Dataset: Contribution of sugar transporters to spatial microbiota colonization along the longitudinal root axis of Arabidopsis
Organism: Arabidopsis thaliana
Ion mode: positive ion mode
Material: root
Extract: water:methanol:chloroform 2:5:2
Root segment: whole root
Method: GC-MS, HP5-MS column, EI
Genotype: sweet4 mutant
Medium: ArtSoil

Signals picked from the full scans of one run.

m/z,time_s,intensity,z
82.1,777,3.0e3,-
96.0,777,2.5e3,-
143.0,777,2.3e3,-
233.1,777,1.9e3,-
189.1,778,7.9e3,-
321.1,778,6.3e3,-
231.1,778,4.2e3,-
99.1,778,4.0e3,-
161.1,778,3.6e3,-
123.1,778,3.5e3,-
81.0,778,2.8e3,-
95.0,778,2.2e3,-
190.0,778,2.2e3,-
305.1,778,2.1e3,-
109.0,778,1.9e3,-
293.1,778,1.9e3,1
138.1,778,1.7e3,-
279.1,778,1.6e3,1
274.0,778,1.6e3,-
277.1,778,9.8e3,-
84.1,778,6.7e3,-
156.1,778,4.5e3,-
83.0,778,3.9e3,-
137.1,778,3.3e3,-
180.1,778,2.7e3,-
322.1,778,2.5e3,-
179.1,778,2.3e3,-
259.0,778,2.0e3,-
151.1,778,2.0e3,-
232.0,778,1.8e3,-
124.0,778,1.5e3,-
98.0,778,3.1e3,-
111.0,778,2.5e3,-
102.0,778,2.2e3,-
306.1,778,1.5e3,-
245.1,778,2.4e3,-
230.0,778,1.7e3,-
66.9,779,2.2e3,-
255.1,779,3.9e3,1
257.0,779,1.7e3,-
345.1,779,4.9e3,1
309.1,779,2.7e3,1
319.1,780,1.8e3,-
307.1,780,2.2e3,-
86.0,781,5.0e3,-
98.0,781,4.1e3,-
84.1,781,3.7e3,-
267.1,781,3.2e3,1
113.1,781,1.2e4,-
114.1,781,8.9e3,-
138.9,781,2.0e3,-
252.0,781,1.6e3,-
224.0,781,1.9e3,-
236.1,781,1.9e3,1
272.1,781,1.7e3,-
101.0,782,4.6e3,-
155.0,782,3.3e3,-
142.0,782,2.6e3,-
245.0,782,1.8e3,-
169.0,782,1.5e3,-
144.0,782,1.5e3,-
129.0,782,1.4e4,-
189.0,782,1.3e4,-
103.0,782,1.1e4,-
133.0,782,8.6e3,-
117.0,782,6.5e3,-
143.0,782,5.3e3,-
243.1,782,5.0e3,-
161.0,782,3.8e3,1
116.0,782,3.2e3,-
190.0,782,3.0e3,-
81.0,782,2.5e3,-
332.1,782,1.8e3,-
231.1,782,1.8e3,-
273.1,782,1.5e3,1
177.0,782,1.5e3,-
171.0,782,2.7e3,-
317.1,782,2.2e3,-
244.0,782,1.7e3,-
261.1,783,1.6e3,-
260.1,783,4.4e3,-
70.0,783,3.1e3,-
242.2,784,6.4e3,-
207.0,784,9.5e3,1
295.1,784,6.5e3,1
281.0,784,5.4e3,-
369.1,784,3.2e3,-
341.0,784,2.8e3,-
282.0,784,1.8e3,-
326.9,785,1.5e3,-
157.0,785,2.4e3,-
173.0,785,1.5e3,-
197.1,788,2.5e3,-
66.9,791,2.2e3,-
416.1,791,2.5e3,-
430.2,792,1.7e3,1
299.0,793,2.1e3,-
304.0,795,1.5e3,-
228.1,795,5.5e3,-
163.0,795,2.3e3,-
139.0,795,2.0e3,-
201.0,795,1.7e3,-
229.1,795,9.2e3,-
113.0,795,3.9e3,-
216.1,795,3.9e3,-
119.0,795,3.8e3,-
161.0,795,3.1e3,-
279.1,795,2.9e3,-
81.0,795,2.1e3,-
292.1,795,1.8e3,-
211.0,795,1.8e3,-
344.1,795,1.7e3,-
271.1,795,1.5e3,-
317.2,795,1.3e4,1
157.1,795,1.2e4,-
221.1,795,6.0e3,-
278.1,795,5.7e3,-
422.2,795,5.6e3,1
143.0,795,4.9e3,-
306.1,795,4.8e3,-
175.0,795,4.7e3,-
291.1,795,3.8e3,-
87.0,795,3.7e3,-
158.0,795,2.8e3,-
99.0,795,2.8e3,-
177.0,795,2.4e3,-
83.0,795,1.9e3,-
231.0,795,1.9e3,-
222.0,795,1.7e3,-
98.0,795,1.5e3,-
293.1,795,1.5e3,-
305.1,796,4.2e3,-
145.0,796,3.8e3,-
114.0,796,3.7e3,-
159.0,796,3.1e3,-
135.0,796,2.9e3,-
144.0,796,2.8e3,-
230.1,796,2.8e3,-
170.0,796,2.4e3,-
86.0,796,2.2e3,-
76.0,796,1.1e4,-
89.0,796,1.1e4,-
116.0,796,1.1e4,-
100.0,796,9.2e3,-
118.0,796,8.2e3,-
153.0,796,5.1e3,-
115.0,796,4.3e3,-
88.0,796,3.7e3,-
90.0,796,3.0e3,-
64.0,796,2.8e3,-
395.2,796,2.0e3,1
64.9,796,1.5e3,-
154.0,796,1.2e4,-
185.1,796,6.5e3,-
93.0,796,5.5e3,-
63.0,796,4.6e3,-
160.0,796,4.4e3,-
142.0,796,3.8e3,-
140.0,796,2.4e3,-
62.0,796,2.3e3,-
141.0,796,1.6e3,-
91.0,796,5.4e3,-
214.0,796,1.5e3,-
174.1,797,9.4e3,-
241.0,797,1.8e3,-
257.1,798,2.2e3,-
392.1,801,2.3e3,1
302.0,801,1.6e3,-
271.2,802,2.2e3,-
295.0,803,2.5e3,1
305.1,803,2.8e3,-
333.1,805,2.4e3,-
334.1,805,1.6e3,-
205.1,805,1.1e4,1
217.1,805,8.9e3,1
394.2,805,3.1e3,-
189.0,805,2.5e3,-
319.1,805,2.3e3,1
395.1,805,1.6e3,-
104.0,805,2.9e3,-
161.1,805,4.4e3,1
88.0,805,2.0e3,-
116.0,806,1.1e4,-
98.0,807,1.7e3,-
297.0,807,2.1e3,1
349.1,809,6.0e3,1
231.1,809,4.5e3,-
259.1,809,8.0e3,1
173.0,809,2.3e3,-
187.0,809,1.9e3,-
243.1,810,9.6e3,-
186.1,810,3.9e3,-
171.1,810,9.5e3,-
307.2,811,1.1e4,1
334.1,811,9.2e3,-
293.1,811,7.4e3,-
294.1,811,3.4e3,1
306.1,811,2.6e3,-
511.2,811,2.5e3,1
421.2,811,1.5e3,-
